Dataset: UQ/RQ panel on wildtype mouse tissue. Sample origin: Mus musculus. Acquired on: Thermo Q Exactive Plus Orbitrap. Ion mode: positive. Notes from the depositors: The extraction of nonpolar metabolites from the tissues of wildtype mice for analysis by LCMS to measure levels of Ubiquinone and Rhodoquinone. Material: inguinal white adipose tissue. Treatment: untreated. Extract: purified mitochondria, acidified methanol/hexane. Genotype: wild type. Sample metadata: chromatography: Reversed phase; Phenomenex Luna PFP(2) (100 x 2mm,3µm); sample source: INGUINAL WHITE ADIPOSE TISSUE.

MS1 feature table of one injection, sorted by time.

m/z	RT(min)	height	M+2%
944.714	4.47	1.9e4	-
726.594	4.48	2.6e4	-
643.371	4.48	2.6e4	-
777.578	4.49	2.4e4	-
748.538	4.49	2.2e4	-
879.599	4.49	2.0e4	-
672.531	4.50	6.5e4	-
860.604	4.50	6.3e4	-
716.232	4.50	5.3e4	-
692.608	4.50	3.8e4	-
718.232	4.50	3.7e4	-
795.534	4.50	3.0e4	-
782.521	4.50	2.1e4	-
819.595	4.50	1.7e4	-
667.527	4.50	1.7e4	-
614.479	4.51	6.2e4	-
733.403	4.51	5.6e4	-
883.693	4.51	5.1e4	-
686.410	4.51	4.7e4	-
737.514	4.51	3.7e4	-
946.732	4.51	2.5e4	-
723.630	4.51	2.4e4	-
764.522	4.51	2.2e4	-
713.060	4.51	1.6e4	-
807.548	4.51	1.5e4	-
896.737	4.52	7.5e4	-
684.554	4.52	5.3e4	-
766.656	4.52	4.7e4	-
749.517	4.52	4.7e4	-
933.691	4.52	4.2e4	-
878.734	4.52	3.9e4	-
606.560	4.52	3.6e4	-
717.554	4.52	3.6e4	-
751.663	4.52	3.5e4	-
613.517	4.52	3.0e4	-
902.670	4.52	2.8e4	-
621.541	4.52	2.4e4	-
686.188	4.52	1.8e4	-
647.575	4.52	1.6e4	-
798.651	4.53	6.5e4	-
601.530	4.53	6.3e4	-
917.697	4.53	5.9e4	-
622.579	4.53	5.8e4	-
678.593	4.53	5.7e4	-
760.587	4.53	5.3e4	-
780.687	4.53	5.2e4	-
666.614	4.53	5.1e4	-
993.743	4.53	5.1e4	-
816.633	4.53	5.0e4	-
609.569	4.53	4.9e4	-
810.568	4.53	4.7e4	-
729.612	4.53	4.6e4	-
971.774	4.53	4.6e4	-
843.693	4.53	4.4e4	-
817.608	4.53	4.4e4	-
629.551	4.53	4.4e4	-
606.552	4.53	4.3e4	-
654.570	4.53	4.3e4	-
776.658	4.53	4.2e4	-
827.655	4.53	4.1e4	-
857.683	4.53	4.0e4	-
713.588	4.53	3.9e4	-
925.735	4.53	3.8e4	85
904.717	4.53	3.4e4	-
626.586	4.53	3.3e4	-
668.525	4.53	3.2e4	-
670.413	4.53	2.6e4	-
610.541	4.53	2.6e4	-
905.746	4.53	2.4e4	-
876.657	4.53	2.4e4	-
862.605	4.53	2.4e4	-
737.649	4.53	2.3e4	-
905.635	4.53	2.2e4	-
677.595	4.53	2.1e4	-
619.537	4.53	2.0e4	-
765.510	4.53	1.9e4	-
812.513	4.53	1.9e4	-
998.795	4.53	1.8e4	-
748.648	4.53	1.7e4	-
918.731	4.54	7.6e4	-
788.610	4.54	7.6e4	-
808.699	4.54	7.5e4	-
615.585	4.54	7.3e4	-
794.684	4.54	7.3e4	-
814.649	4.54	6.3e4	-
852.721	4.54	5.9e4	-
803.599	4.54	5.8e4	-
771.623	4.54	5.2e4	-
915.714	4.54	5.1e4	-
661.529	4.54	5.1e4	-
844.653	4.54	5.0e4	-
635.561	4.54	5.0e4	-
699.609	4.54	5.0e4	-
826.681	4.54	4.9e4	-
884.692	4.54	4.8e4	-
914.747	4.54	4.8e4	-
745.440	4.54	4.7e4	-
820.715	4.54	4.4e4	-
698.606	4.54	4.4e4	-
756.622	4.54	4.4e4	-
900.792	4.54	4.2e4	-
664.582	4.54	4.2e4	-
856.668	4.54	4.0e4	-
841.661	4.54	4.0e4	-
727.614	4.54	3.9e4	-
825.671	4.54	3.9e4	-
723.502	4.54	3.9e4	-
809.558	4.54	3.9e4	-
828.668	4.54	3.9e4	-
657.543	4.54	3.7e4	-
741.610	4.54	3.7e4	-
854.738	4.54	3.7e4	-
874.783	4.54	3.7e4	-
960.762	4.54	3.6e4	-
972.763	4.54	3.5e4	-
775.573	4.54	3.5e4	-
795.701	4.54	3.4e4	-
974.757	4.54	3.4e4	-
996.802	4.54	3.4e4	-
846.619	4.54	3.2e4	-
930.702	4.54	3.2e4	-
948.763	4.54	3.2e4	-
951.718	4.54	2.9e4	-
874.623	4.54	2.9e4	-
776.561	4.54	2.7e4	-
982.735	4.54	2.6e4	-
651.437	4.54	2.5e4	-
851.737	4.54	2.4e4	-
988.761	4.54	2.4e4	-
735.642	4.54	2.3e4	-
669.539	4.54	2.3e4	-
875.652	4.54	2.3e4	-
777.672	4.54	2.3e4	-
979.774	4.54	2.2e4	-
848.625	4.54	2.1e4	-
693.616	4.54	2.0e4	-
848.750	4.54	2.0e4	-
669.619	4.54	1.8e4	-
749.650	4.54	1.6e4	-
674.511	4.55	7.4e4	-
923.726	4.55	7.0e4	-
673.502	4.55	6.9e4	-
685.562	4.55	6.7e4	-
898.764	4.55	6.3e4	-
866.726	4.55	5.5e4	-
935.706	4.55	5.3e4	-
952.769	4.55	5.2e4	-
708.634	4.55	5.0e4	110
778.669	4.55	4.7e4	-
802.617	4.55	4.5e4	-
871.710	4.55	4.4e4	-
907.676	4.55	4.1e4	-
755.626	4.55	3.7e4	-
671.568	4.55	3.2e4	-
670.561	4.55	3.0e4	-
637.595	4.55	2.9e4	-
711.447	4.55	2.8e4	-
862.719	4.55	2.0e4	-
704.523	4.55	2.0e4	-
733.417	4.55	1.4e4	-
870.719	4.56	5.8e4	-
834.724	4.56	3.8e4	-
765.684	4.56	3.3e4	-
929.716	4.56	2.7e4	-
707.628	4.57	4.0e4	-
738.498	4.57	1.6e4	-
669.034	4.57	1.4e4	-
628.494	4.58	6.5e4	-
609.308	4.58	5.7e4	-
662.444	4.58	5.7e4	-
810.711	4.58	5.1e4	-
732.633	4.58	3.7e4	-
733.645	4.58	1.9e4	-
764.675	4.59	7.5e4	-
607.308	4.59	4.8e4	-
600.463	4.59	4.0e4	-
608.309	4.59	3.4e4	-
618.340	4.59	3.4e4	-
791.555	4.60	5.4e4	-
811.676	4.60	4.6e4	-
910.723	4.60	3.8e4	-
630.564	4.60	3.8e4	-
697.593	4.60	2.4e4	-
732.520	4.60	2.3e4	-
748.557	4.60	2.3e4	-
627.546	4.60	2.2e4	-
632.560	4.60	2.0e4	-
651.619	4.60	1.9e4	-
655.575	4.60	1.4e4	-
813.644	4.61	7.1e4	-
817.591	4.61	6.5e4	-
839.652	4.61	5.4e4	-
785.594	4.61	5.0e4	-
701.553	4.61	4.6e4	-
841.692	4.61	4.5e4	-
611.461	4.61	4.4e4	-
668.616	4.61	3.3e4	-
756.639	4.61	3.2e4	-
698.594	4.61	2.5e4	-
822.716	4.62	7.1e4	-
688.623	4.62	6.0e4	-
605.554	4.62	5.3e4	-
924.771	4.62	5.2e4	-
733.545	4.62	5.0e4	-
672.520	4.62	4.1e4	-
658.502	4.62	3.9e4	-
773.591	4.62	3.9e4	-
828.682	4.62	3.5e4	-
784.648	4.62	3.2e4	-
627.445	4.62	3.1e4	-
876.699	4.62	3.1e4	-
728.603	4.63	7.4e4	-
642.511	4.63	7.3e4	-
867.702	4.63	6.3e4	-
858.673	4.63	6.0e4	-
800.634	4.63	6.0e4	-
610.530	4.63	5.7e4	-
722.644	4.63	5.5e4	-
931.708	4.63	5.2e4	-
880.756	4.63	5.1e4	-
637.563	4.63	4.9e4	-
638.570	4.63	4.6e4	-
941.691	4.63	4.4e4	-
938.753	4.63	4.2e4	-
848.731	4.63	4.2e4	-
966.736	4.63	4.2e4	-
945.730	4.63	3.8e4	-
782.659	4.63	3.6e4	-
914.732	4.63	3.5e4	-
992.747	4.63	3.3e4	-
770.625	4.63	3.3e4	-
798.663	4.63	3.0e4	-
973.749	4.63	2.8e4	-
805.576	4.63	2.7e4	-
632.471	4.63	2.4e4	-
860.696	4.63	2.3e4	-
947.753	4.63	2.2e4	-
963.700	4.63	2.1e4	-
605.394	4.63	1.9e4	-
621.974	4.63	1.7e4	-
735.648	4.63	1.6e4	-
922.744	4.64	6.6e4	-
636.561	4.64	6.3e4	-
885.694	4.64	6.3e4	-
891.690	4.64	5.6e4	-
915.702	4.64	4.8e4	-
721.642	4.64	4.8e4	-
863.618	4.64	4.3e4	-
978.753	4.64	4.0e4	-
856.665	4.64	3.8e4	-
783.653	4.64	3.2e4	-
854.706	4.64	2.9e4	-
851.708	4.64	2.9e4	-
796.668	4.64	2.3e4	-
821.714	4.64	1.5e4	-
766.533	4.65	7.2e4	-
676.615	4.65	6.2e4	-
869.717	4.65	6.0e4	-
912.723	4.65	5.6e4	-
835.579	4.65	5.2e4	-
746.651	4.65	4.9e4	-
635.428	4.65	4.0e4	-
845.633	4.65	3.4e4	-
817.461	4.65	3.3e4	-
689.508	4.65	3.3e4	-
991.742	4.65	1.8e4	-
811.347	4.66	7.7e4	-
796.534	4.66	4.5e4	-
881.717	4.66	3.6e4	-
749.523	4.66	2.3e4	-
767.378	4.67	5.7e4	-
855.331	4.67	5.0e4	-
977.769	4.68	6.4e4	-
800.373	4.68	5.4e4	-
980.789	4.68	4.1e4	-
832.544	4.69	7.1e4	-
785.508	4.69	6.7e4	-
664.823	4.70	6.8e4	-
665.019	4.70	6.6e4	-
681.677	4.70	6.5e4	-
713.427	4.70	6.5e4	-
754.441	4.70	5.3e4	-
845.626	4.70	4.6e4	-
670.410	4.70	4.5e4	-
606.385	4.70	4.5e4	-
812.353	4.70	3.9e4	-
850.374	4.71	6.8e4	-
765.382	4.71	4.6e4	-
852.380	4.71	4.1e4	-
666.343	4.71	4.0e4	-
819.586	4.72	7.7e4	-
707.500	4.72	7.1e4	-
614.624	4.72	7.0e4	-
734.651	4.72	6.8e4	-
776.548	4.73	7.7e4	-
600.469	4.73	4.0e4	-
813.629	4.74	3.7e4	-
748.553	4.74	3.0e4	-
760.204	4.74	2.7e4	-
753.525	4.75	6.9e4	-
600.557	4.75	6.6e4	-
613.472	4.75	6.5e4	-
862.617	4.75	5.4e4	-
614.481	4.75	5.1e4	-
791.536	4.75	4.6e4	-
605.520	4.75	4.0e4	-
613.610	4.75	3.4e4	-
780.548	4.75	3.4e4	-
826.671	4.75	2.9e4	-
761.199	4.75	2.3e4	-
619.427	4.75	2.1e4	-
761.580	4.76	7.2e4	-
729.580	4.76	6.6e4	-
767.521	4.76	4.6e4	-
734.530	4.76	3.4e4	-
983.739	4.76	2.1e4	-
611.463	4.76	2.0e4	-
688.529	4.76	1.9e4	-
913.699	4.77	7.5e4	-
756.635	4.77	7.1e4	-
887.677	4.77	6.5e4	-
926.740	4.77	6.1e4	-
900.723	4.77	5.6e4	-
940.711	4.77	5.2e4	-
880.711	4.77	5.1e4	-
943.710	4.77	4.6e4	-
871.693	4.77	4.5e4	-
735.547	4.77	4.5e4	-
854.706	4.77	4.3e4	-
873.676	4.77	4.2e4	-
650.618	4.77	3.7e4	-
853.712	4.77	3.7e4	-
953.762	4.77	3.6e4	-
672.527	4.77	3.5e4	-
758.649	4.77	3.5e4	-
701.527	4.77	3.5e4	-
818.719	4.77	3.4e4	-
616.462	4.77	3.4e4	-
970.747	4.77	3.1e4	-
984.759	4.77	3.0e4	-
689.524	4.77	2.8e4	-
812.662	4.77	2.5e4	-
810.690	4.77	2.5e4	-
836.723	4.77	2.4e4	-
617.490	4.77	2.4e4	-
717.638	4.77	2.2e4	-
991.735	4.77	2.1e4	-
974.752	4.77	1.9e4	-
655.570	4.77	1.7e4	-
725.617	4.77	1.7e4	-
995.696	4.77	1.6e4	-
721.640	4.77	1.4e4	-
960.755	4.78	6.3e4	-
925.736	4.78	5.5e4	-
802.661	4.78	5.4e4	-
965.706	4.78	4.8e4	-
927.731	4.78	4.8e4	-
932.722	4.78	4.6e4	-
643.519	4.78	4.6e4	-
899.727	4.78	4.5e4	-
843.697	4.78	4.5e4	-
666.612	4.78	4.4e4	-
835.618	4.78	4.1e4	-
778.691	4.78	4.1e4	-
780.694	4.78	3.7e4	-
631.568	4.78	3.7e4	-
966.726	4.78	3.5e4	-
635.456	4.78	3.5e4	-
694.632	4.78	3.4e4	-
968.741	4.78	3.1e4	-
638.577	4.78	3.0e4	-
747.561	4.78	2.8e4	-
774.678	4.78	2.8e4	-
807.581	4.78	2.8e4	-
822.726	4.78	2.7e4	-
786.655	4.78	2.7e4	-
988.784	4.78	2.1e4	-
707.608	4.78	1.9e4	-
718.637	4.78	1.9e4	-
990.733	4.78	1.8e4	-
805.685	4.78	1.8e4	-
924.270	4.78	1.7e4	-
773.662	4.78	1.6e4	-
815.675	4.79	5.8e4	-
841.690	4.79	5.8e4	-
840.697	4.79	5.2e4	-
943.727	4.79	4.2e4	-
722.655	4.79	4.1e4	-
698.596	4.79	3.8e4	-
616.582	4.79	3.8e4	-
732.618	4.79	3.8e4	-
846.652	4.79	3.8e4	-
837.584	4.79	3.6e4	-
687.565	4.79	3.6e4	-
742.617	4.79	3.5e4	-
800.663	4.79	3.2e4	-
760.562	4.79	2.9e4	-
670.520	4.79	2.3e4	-
719.529	4.79	2.2e4	-
622.593	4.79	2.0e4	-
